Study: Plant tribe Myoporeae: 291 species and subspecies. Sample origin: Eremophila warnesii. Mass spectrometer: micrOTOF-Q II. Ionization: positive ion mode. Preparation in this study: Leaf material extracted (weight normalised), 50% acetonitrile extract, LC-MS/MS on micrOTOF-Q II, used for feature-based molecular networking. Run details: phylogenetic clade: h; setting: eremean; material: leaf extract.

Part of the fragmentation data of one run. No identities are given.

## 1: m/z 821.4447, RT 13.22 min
mz	Relative intensity
375.215	100
297.172	59
393.229	45
376.231	32
315.195	23
113.095	22
333.202	21
309.170	20
175.150	15
201.126	12
394.230	12
411.236	11
357.207	11
298.184	10
358.210	9
255.159	7
334.209	7
205.161	6

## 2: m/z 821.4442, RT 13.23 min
mz	Relative intensity
375.217	100
393.224	62
297.176	58
315.191	28
113.095	27
309.170	26
333.207	25
376.220	24
201.127	21
357.215	16
394.232	12
298.179	11
175.147	10
323.181	10
255.159	9
205.160	9
411.237	8
358.201	8

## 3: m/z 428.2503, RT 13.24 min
mz	Relative intensity
201.127	100
297.176	81
113.096	63
95.049	57
375.216	51
219.136	50
191.144	48
315.195	44
237.151	33
175.148	30
269.190	23
255.162	22
231.134	20
202.130	19
333.198	18
357.209	18
133.100	17
95.085	16

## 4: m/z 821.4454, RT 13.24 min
mz	Relative intensity
375.216	100
297.175	50
393.231	49
333.205	29
309.170	28
376.221	26
315.194	21
357.209	19
113.098	17
298.182	16
394.235	16
411.238	11
175.146	9
237.148	9
316.192	8
203.143	8
201.127	8
281.173	7

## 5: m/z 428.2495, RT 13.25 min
mz	Relative intensity
201.128	100
297.174	79
219.136	65
95.049	52
375.216	51
191.144	49
113.096	45
315.197	41
237.148	36
175.151	30
269.185	22
119.086	21
255.158	19
231.142	18
333.203	18
133.100	15
202.130	15
203.142	14

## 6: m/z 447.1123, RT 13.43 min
mz	Relative intensity
181.049	100
279.084	39
249.075	29
399.107	19
232.070	19
219.065	18
261.078	16
205.050	15
233.079	13
231.067	12
197.042	10
280.086	10
207.067	8
206.058	6
182.058	6
169.050	6
177.061	6
193.045	5

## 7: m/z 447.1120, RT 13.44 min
mz	Relative intensity
181.050	100
279.087	38
249.077	23
261.077	19
399.104	18
219.063	16
233.082	15
182.050	12
232.067	11
411.100	9
207.067	8
197.043	7
280.089	7
250.070	6
400.116	6
231.072	5
381.103	5
205.050	5

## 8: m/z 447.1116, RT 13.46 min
mz	Relative intensity
181.050	100
279.085	43
249.076	32
219.062	23
261.077	23
399.109	19
232.074	18
233.080	15
182.054	13
207.067	13
231.065	9
411.106	9
280.088	7
400.108	7
429.107	6
220.075	5
205.047	5
250.075	5

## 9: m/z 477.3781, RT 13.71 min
mz	Relative intensity
221.191	100
203.179	79
147.116	21
222.199	15
161.150	12
204.183	11
163.143	10
119.092	9
165.127	8
137.133	7
95.086	6
109.098	6
123.118	6
175.148	6
133.101	6
249.192	5
105.075	5
177.056	5

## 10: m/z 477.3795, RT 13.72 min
mz	Relative intensity
221.191	100
203.180	54
222.194	19
147.113	13
204.185	11
119.086	11
109.101	7
161.133	7
133.100	7
163.149	6
95.084	6
81.067	5
165.125	5
105.072	5
123.118	4
149.134	4
137.125	3
107.084	3

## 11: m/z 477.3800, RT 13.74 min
mz	Relative intensity
221.191	100
203.180	53
222.193	18
119.086	14
147.117	12
109.104	10
204.180	8
95.085	8
133.102	7
123.116	6
165.129	4
81.070	4
163.147	4
105.070	4
137.137	3
149.130	3
161.133	3
223.192	3

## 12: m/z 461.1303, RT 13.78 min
mz	Relative intensity
195.065	100
181.049	17
196.068	14
381.099	7
382.102	7
413.137	6
263.092	5
182.052	4
425.125	4
233.079	4
249.076	3
394.101	3
219.068	3
353.100	3
279.081	2
293.103	2
443.120	2
414.129	2

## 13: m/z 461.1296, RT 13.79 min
mz	Relative intensity
195.065	100
181.049	18
413.124	10
196.070	8
381.096	5
233.076	5
263.088	5
221.079	4
382.100	4
425.121	3
443.134	3
231.061	2
249.078	2
394.107	2
279.084	2
219.078	2
395.104	2
293.099	2

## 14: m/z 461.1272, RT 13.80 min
mz	Relative intensity
195.065	100
181.050	14
413.121	12
196.068	12
382.102	8
381.094	8
263.096	6
249.077	4
219.068	4
293.098	4
233.076	3
394.097	3
425.127	3
221.083	3
261.077	3
401.121	3
414.122	3
182.054	2

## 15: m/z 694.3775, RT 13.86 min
mz	Relative intensity
353.266	100
261.217	68
163.059	26
354.270	25
243.228	12
262.215	10
336.268	7
397.143	7
335.256	7
145.043	7
467.439	7
135.121	7
91.040	6
147.057	6
515.384	6

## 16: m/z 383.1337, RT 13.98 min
mz	Relative intensity
165.055	100
201.090	68
365.138	36
338.109	31
203.107	25
202.096	21
334.122	19
335.122	19
231.101	17
353.140	17
313.104	15
188.082	15
276.111	14
79.054	14
319.092	14
151.072	13
312.107	13
295.132	13

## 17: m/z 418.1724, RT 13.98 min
mz	Relative intensity
151.076	100
165.055	97
189.091	42
203.071	34
201.090	27
365.143	25
353.154	20
215.066	16
313.111	16
166.061	14
334.124	13
335.129	12
249.113	11
366.137	10
219.104	10
81.032	10
174.072	10
231.103	9

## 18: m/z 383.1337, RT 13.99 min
mz	Relative intensity
165.055	100
201.092	48
365.136	36
353.146	26
231.098	22
335.120	17
334.117	15
338.109	14
151.077	14
292.115	12
350.119	12
323.123	12
203.067	11
179.070	10
203.104	9
322.126	9
182.071	9
313.103	9

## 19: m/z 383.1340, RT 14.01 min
mz	Relative intensity
165.054	100
201.091	46
338.110	23
353.142	21
334.120	21
231.107	19
151.076	19
365.135	18
335.125	15
203.068	13
295.132	13
204.100	12
203.105	11
322.135	11
366.144	10
291.091	10
313.100	10
312.119	9

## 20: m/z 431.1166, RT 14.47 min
mz	Relative intensity
165.055	100
181.050	35
215.072	24
203.072	16
216.075	13
166.056	12
233.079	10
263.090	10
217.086	8
395.108	6
353.100	5
204.077	5
245.081	5
383.114	5
182.053	4
193.049	4
133.064	3
384.122	3

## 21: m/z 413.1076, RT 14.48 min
mz	Relative intensity
215.069	100
181.049	55
217.082	24
216.073	22
165.054	21
245.079	16
395.110	14
119.088	14
203.068	14
187.074	10
182.052	9
195.075	7
159.077	7
353.096	6
205.046	6
217.122	6
296.067	6
218.201	6

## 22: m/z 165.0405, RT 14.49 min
mz	Relative intensity
77.039	100
79.053	46
105.045	24
120.019	21
150.030	21
92.025	20
95.050	11
67.053	11
107.050	10
135.050	9
106.038	6
80.027	6
78.042	6
53.039	5
120.049	5
137.061	5
65.038	5
80.057	4

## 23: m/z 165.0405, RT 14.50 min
mz	Relative intensity
77.039	100
79.054	61
92.027	16
120.022	13
105.045	11
80.060	10
78.043	10
107.049	8
150.032	8
135.041	8
63.022	6
95.049	6
120.073	5
64.033	4
53.045	4
65.048	4
66.044	3

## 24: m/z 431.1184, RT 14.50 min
mz	Relative intensity
165.054	100
181.050	28
215.069	26
203.071	21
216.077	15
166.058	11
233.080	8
217.082	8
383.115	7
245.079	6
395.111	6
263.091	5
182.050	5
353.103	4
204.076	3
193.048	3
191.070	3
234.088	3

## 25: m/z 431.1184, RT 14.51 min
mz	Relative intensity
165.055	100
181.050	35
215.070	27
203.071	24
216.077	14
166.059	9
233.083	9
217.083	7
383.113	7
395.109	6
263.090	6
245.080	5
365.100	4
204.075	4
413.117	4
182.053	3
167.030	3
197.046	2

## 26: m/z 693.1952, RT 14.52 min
mz	Relative intensity
165.056	100
233.079	62
245.080	27
203.070	25
263.092	18
215.068	18
425.116	17
217.087	16
166.058	12
675.211	12
443.140	12
429.102	11
395.128	10
627.187	9
181.050	8
383.139	7
477.124	7
193.049	6

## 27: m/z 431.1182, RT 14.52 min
mz	Relative intensity
165.054	100
181.050	33
215.070	28
203.070	24
216.076	16
166.058	9
383.113	8
233.082	8
217.086	8
395.112	7
353.097	5
263.089	5
245.081	5
204.073	4
182.054	4
413.122	3
167.032	3
193.047	3

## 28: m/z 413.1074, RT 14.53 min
mz	Relative intensity
215.070	100
181.050	50
177.055	33
216.073	26
161.096	23
245.080	15
217.087	15
145.028	13
395.111	11
165.052	10
203.072	9
178.059	9
182.049	8
217.158	8
137.088	8
119.082	7
197.043	7
218.085	7

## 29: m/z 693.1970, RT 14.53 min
mz	Relative intensity
165.056	100
233.080	53
263.093	33
215.069	21
203.069	20
217.087	14
425.127	14
181.048	12
675.218	12
166.057	11
245.081	11
477.162	9
429.121	9
657.202	9
234.088	9
627.177	8
264.103	8
443.135	8

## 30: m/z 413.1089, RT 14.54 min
mz	Relative intensity
215.071	100
181.050	63
177.056	60
161.097	32
216.075	29
217.087	17
145.028	14
217.158	13
203.067	13
165.056	11
178.054	10
95.086	10
218.160	10
245.084	9
135.078	9
175.149	7
395.116	7
182.053	7

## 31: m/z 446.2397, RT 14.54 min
mz	Relative intensity
177.055	100
217.160	42
161.095	34
218.162	11
195.065	10
178.059	10
135.079	10
165.056	9
137.093	5
175.144	4
145.032	4
95.089	4
162.105	4
199.150	3
147.082	3
175.116	2
217.087	2
137.058	2

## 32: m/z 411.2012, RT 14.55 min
mz	Relative intensity
177.056	100
161.096	70
215.071	64
217.158	41
181.050	32
95.085	17
145.029	16
135.084	13
178.058	11
175.147	9
216.076	9
245.080	8
109.102	7
218.166	7
395.110	7
167.031	6
187.075	6
81.073	6

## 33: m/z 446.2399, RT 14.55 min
mz	Relative intensity
177.055	100
217.159	53
161.097	29
195.065	16
178.058	14
145.031	8
218.160	7
215.069	5
175.110	5
165.066	5
175.147	5
199.149	5
117.034	4
135.080	3
233.131	3
137.095	3
137.058	3
196.070	3

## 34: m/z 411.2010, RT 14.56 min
mz	Relative intensity
177.054	100
161.097	56
217.157	32
215.068	27
178.057	16
181.051	15
95.086	15
145.030	14
135.082	9
218.165	9
175.148	8
81.069	8
107.084	8
175.112	7
199.148	6
109.102	6
133.103	6
216.078	6

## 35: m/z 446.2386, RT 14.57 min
mz	Relative intensity
177.055	100
217.159	37
195.063	25
161.097	21
165.054	14
196.067	8
145.027	7
218.158	7
178.062	5
135.084	5
137.096	4
211.056	4
175.149	4
217.088	3
162.093	3
175.109	3
81.070	3
199.144	3

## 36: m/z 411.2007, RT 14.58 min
mz	Relative intensity
177.054	100
161.096	45
217.158	34
215.070	18
181.051	13
178.058	11
145.026	10
175.149	8
135.080	8
95.087	8
199.147	7
162.101	6
175.114	6
105.069	6
133.104	6
189.165	6
218.164	5
109.101	5

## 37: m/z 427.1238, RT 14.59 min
mz	Relative intensity
195.066	100
215.071	29
217.087	19
409.121	18
165.057	17
245.087	15
203.068	13
397.129	12
378.109	11
196.072	9
246.085	9
167.035	8
207.059	8
216.075	8
187.077	7
166.052	7
289.092	6
348.092	6

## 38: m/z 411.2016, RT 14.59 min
mz	Relative intensity
177.054	100
161.097	49
217.159	34
145.028	16
215.070	15
95.085	15
175.148	14
189.164	10
178.059	9
175.113	7
181.048	7
133.100	7
162.107	6
159.116	6
79.054	6
218.161	6
199.150	6
117.034	6

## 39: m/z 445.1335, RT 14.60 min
mz	Relative intensity
195.064	100
165.054	52
177.055	19
217.157	15
217.087	12
196.069	11
215.069	10
203.072	8
181.049	7
245.081	6
161.095	6
166.058	6
247.093	6
397.128	6
366.112	4
211.059	4
211.091	4
187.081	3

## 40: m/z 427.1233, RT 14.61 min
mz	Relative intensity
195.066	100
215.071	37
217.087	23
196.067	15
165.054	13
245.083	13
409.134	11
187.073	10
397.120	10
216.075	8
218.092	6
367.120	5
202.049	5
211.062	5
335.123	5
203.075	4
188.074	4
229.084	4

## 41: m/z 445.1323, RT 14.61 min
mz	Relative intensity
195.066	100
165.055	53
196.070	12
177.055	11
203.071	10
215.069	8
217.086	7
166.061	6
397.121	6
247.097	6
245.084	5
217.156	5
161.093	5
366.114	5
378.105	4
181.048	3
409.137	3
211.059	3

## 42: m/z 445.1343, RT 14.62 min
mz	Relative intensity
195.065	100
165.055	53
217.084	12
215.069	9
196.070	9
203.070	7
245.081	6
397.126	5
166.058	5
366.112	5
247.097	4
181.049	4
217.158	4
211.059	4
367.111	4
191.070	4
177.058	3
409.122	3

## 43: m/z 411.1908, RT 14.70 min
mz	Relative intensity
177.056	100
217.159	18
137.059	17
161.099	15
145.031	13
95.088	13
177.131	12
178.059	11
109.104	9
133.106	8
135.082	7
199.150	7
175.151	7
308.200	7
159.113	6
136.083	6
189.165	6
119.084	6

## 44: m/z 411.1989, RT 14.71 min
mz	Relative intensity
177.055	100
161.096	23
137.060	21
95.086	21
217.156	19
145.030	14
109.098	13
178.058	12
107.085	11
175.148	11
81.069	8
147.081	8
135.083	8
189.142	8
218.162	6
189.082	6
121.103	6
175.116	5

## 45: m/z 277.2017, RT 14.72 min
mz	Relative intensity
93.070	100
79.054	61
107.085	47
91.053	41
81.069	34
121.104	34
67.054	33
135.119	25
95.087	16
77.038	13
105.071	12
69.069	11
133.105	10
147.113	10
99.076	9
109.102	8
108.092	7
119.085	7

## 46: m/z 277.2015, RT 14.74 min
mz	Relative intensity
93.070	100
79.054	64
107.087	43
121.101	27
95.085	26
91.054	23
135.119	21
81.070	20
67.054	17
105.070	15
69.070	12
77.038	10
119.086	9
147.114	8
133.099	8
149.134	7
108.088	5
201.177	5

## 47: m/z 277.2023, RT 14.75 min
mz	Relative intensity
93.070	100
79.055	50
107.086	35
81.069	25
121.102	23
95.085	16
105.071	15
135.117	15
91.055	15
109.102	13
67.056	12
119.087	10
69.068	9
77.039	9
96.088	9
94.074	7
83.083	7
133.101	6

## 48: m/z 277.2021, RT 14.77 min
mz	Relative intensity
93.070	100
79.054	72
121.101	50
107.085	40
81.069	31
91.054	28
135.117	27
95.086	20
67.055	15
77.037	12
133.098	11
149.133	11
119.083	11
69.072	11
83.083	10
105.072	9
109.100	7
94.076	6

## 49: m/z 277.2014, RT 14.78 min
mz	Relative intensity
93.070	100
79.054	82
107.087	46
121.102	34
91.054	29
81.070	22
135.114	20
95.085	18
105.072	15
77.037	14
109.103	14
94.072	12
67.056	11
149.132	11
83.086	9
69.072	7
147.115	6
80.056	6

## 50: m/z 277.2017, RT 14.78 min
mz	Relative intensity
93.070	100
79.054	76
107.086	50
121.100	38
135.116	24
91.056	21
81.069	20
95.083	18
67.053	17
105.072	15
109.100	12
69.069	12
77.038	10
133.103	9
83.087	8
149.129	7
119.090	6
94.075	6

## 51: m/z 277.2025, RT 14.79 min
mz	Relative intensity
93.070	100
79.054	67
107.085	55
121.102	27
91.052	22
67.055	22
81.070	21
135.116	20
95.087	19
105.070	14
69.070	12
94.072	11
77.038	11
119.085	10
133.100	9
149.136	7
109.100	7
83.085	7

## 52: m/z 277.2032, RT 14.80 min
mz	Relative intensity
93.070	100
79.055	59
107.085	45
121.100	34
81.069	25
95.086	22
91.055	17
67.054	17
77.038	16
135.117	16
119.086	14
105.069	14
69.069	10
94.071	8
133.101	7
85.062	6
109.104	5
163.143	5

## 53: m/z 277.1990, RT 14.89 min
mz	Relative intensity
93.071	100
79.053	84
107.086	43
91.055	38
121.101	38
81.070	34
67.054	24
105.068	22
135.117	21
95.087	17
77.039	16
94.073	15
133.105	13
109.102	13
149.130	10
119.082	10
69.070	9
80.057	7

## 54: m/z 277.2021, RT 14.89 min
mz	Relative intensity
93.070	100
79.054	57
107.086	34
121.102	29
81.071	27
91.054	25
95.086	23
135.116	20
67.052	17
77.038	14
105.068	12
133.101	10
119.085	8
80.056	8
109.100	8
94.073	8
69.070	8
149.133	7

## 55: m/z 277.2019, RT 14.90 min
mz	Relative intensity
93.070	100
79.054	51
121.101	35
107.087	28
135.117	22
81.070	21
67.055	19
95.087	16
91.055	14
69.070	12
105.071	11
109.101	11
94.074	9
119.085	8
133.103	8
149.129	8
77.040	7
80.058	6

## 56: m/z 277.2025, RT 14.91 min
mz	Relative intensity
93.070	100
79.054	58
107.086	38
91.054	37
81.070	29
121.101	25
135.119	22
95.085	21
67.056	16
109.100	11
105.069	11
77.039	10
119.087	9
69.070	8
133.098	7
147.120	6
149.135	5
83.087	5

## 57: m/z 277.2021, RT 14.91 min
mz	Relative intensity
93.070	100
79.054	67
107.086	47
135.117	26
121.101	26
67.054	23
91.054	22
81.070	19
77.037	16
95.085	13
69.070	11
109.100	10
133.100	10
149.136	6
105.073	5
119.085	5
97.100	4
108.090	4

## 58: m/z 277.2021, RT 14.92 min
mz	Relative intensity
93.070	100
79.054	54
107.087	31
121.100	29
135.117	23
81.070	22
91.055	18
95.087	17
67.054	16
109.100	12
69.070	11
77.039	10
105.071	9
119.085	7
94.075	6
133.101	6
149.131	5
80.057	5

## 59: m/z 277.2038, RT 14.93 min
mz	Relative intensity
93.070	100
79.054	51
107.085	42
67.054	27
91.054	24
121.102	23
81.069	22
135.116	22
77.039	13
95.086	13
69.071	13
83.084	12
109.101	12
105.070	10
80.057	7
119.083	7
133.099	6
131.082	6

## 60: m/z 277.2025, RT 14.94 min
mz	Relative intensity
93.070	100
79.054	71
107.086	44
121.101	36
135.116	33
91.055	30
81.069	24
67.054	17
95.085	16
69.068	15
109.102	10
77.040	9
119.085	9
149.135	8
105.068	8
94.076	7
108.088	6
133.103	6

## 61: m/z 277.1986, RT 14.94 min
mz	Relative intensity
93.070	100
79.055	63
107.085	38
81.071	29
95.085	23
91.053	23
135.116	22
121.103	19
67.054	14
69.071	14
77.038	9
105.072	8
109.101	8
133.101	7
136.119	6
83.085	6
119.085	6
94.074	6

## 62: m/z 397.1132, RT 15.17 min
mz	Relative intensity
165.053	100
215.072	79
245.079	44
327.086	41
379.118	26
349.102	26
326.075	25
296.067	20
367.122	19
364.098	15
216.074	14
337.101	14
203.071	13
336.107	12
279.098	12
179.074	12
348.101	12
291.103	12

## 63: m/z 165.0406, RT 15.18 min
mz	Relative intensity
77.039	100
79.054	52
150.033	21
92.025	16
107.050	14
120.021	9
135.040	7
78.040	6
105.043	6
66.044	6
151.037	6
95.047	5
64.029	5
67.032	5
106.046	4
63.026	4

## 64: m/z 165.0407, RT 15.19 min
mz	Relative intensity
77.038	100
79.054	77
92.025	27
150.032	21
120.021	19
105.043	15
135.045	12
107.048	12
78.043	11
95.049	7
64.031	7
91.054	7
149.023	7
93.032	5
106.049	4
63.023	4
67.056	4
84.962	4

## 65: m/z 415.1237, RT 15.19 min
mz	Relative intensity
165.055	100
215.070	18
203.072	14
217.084	12
166.058	11
379.115	8
245.080	7
181.048	6
367.119	5
349.108	4
191.072	4
326.076	4
337.104	3
216.074	3
187.077	3
189.053	3
327.089	3
348.096	2

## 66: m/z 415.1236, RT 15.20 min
mz	Relative intensity
165.055	100
215.071	16
203.070	14
217.085	11
245.082	8
166.058	7
379.119	6
181.049	6
367.115	4
191.070	4
233.081	3
187.073	3
327.085	3
205.087	2
159.081	2
349.106	2
204.076	2
189.055	2

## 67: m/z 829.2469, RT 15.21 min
mz	Relative intensity
263.092	100
397.129	96
233.081	55
165.055	33
398.131	24
264.096	15
234.083	8
203.072	7
415.138	7
367.113	6
379.119	6
215.075	5
245.079	5
217.090	5
399.132	4
265.095	3
181.051	3
166.057	3

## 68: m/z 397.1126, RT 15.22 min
mz	Relative intensity
165.054	100
215.070	98
245.081	25
379.117	25
326.080	21
349.105	18
327.084	17
296.071	15
367.119	15
216.074	12
321.113	12
348.099	12
306.089	11
217.089	11
337.107	10
187.075	9
364.094	9
307.092	9

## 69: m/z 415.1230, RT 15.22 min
mz	Relative intensity
165.055	100
215.071	15
203.071	14
217.086	11
166.058	9
367.116	6
181.049	6
245.081	6
379.115	5
191.070	4
187.077	4
349.106	3
233.081	3
327.085	3
326.076	3
216.075	2
204.071	2
337.107	2

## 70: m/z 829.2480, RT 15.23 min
mz	Relative intensity
263.092	100
397.127	95
233.082	53
165.054	30
398.131	22
264.094	15
234.085	8
415.140	8
379.118	7
215.069	6
203.069	6
245.080	5
367.117	5
166.056	4
217.085	4
235.096	4
399.131	3
265.094	2

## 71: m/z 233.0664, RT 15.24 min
mz	Relative intensity
165.055	100
79.055	35
166.059	20
145.063	15
107.048	14
135.043	14
117.070	13
155.054	12
203.074	11
215.068	11
150.032	8
200.050	8
115.056	8
77.037	7
188.043	7
167.094	5
65.035	4
93.029	4

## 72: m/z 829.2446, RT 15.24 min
mz	Relative intensity
263.091	100
397.127	82
233.081	50
165.056	33
398.131	20
264.094	16
379.117	7
234.085	7
203.069	7
415.139	6
367.123	6
245.081	5
215.072	4
217.085	4
166.057	3
399.134	3
181.051	2
380.120	2

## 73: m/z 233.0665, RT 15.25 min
mz	Relative intensity
165.056	100
79.053	27
107.046	23
135.042	12
145.064	12
115.052	11
188.066	8
203.062	8
166.053	7
200.046	7
215.070	6
77.039	6
137.060	6
117.068	5

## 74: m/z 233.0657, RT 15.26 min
mz	Relative intensity
165.056	100
79.054	24
77.037	19
145.069	15
107.049	13
215.068	12
173.056	12
166.055	11
135.046	10
170.031	9
172.052	8
203.073	8
117.067	8
137.059	8
115.062	8
200.043	6
91.057	5
131.096	5
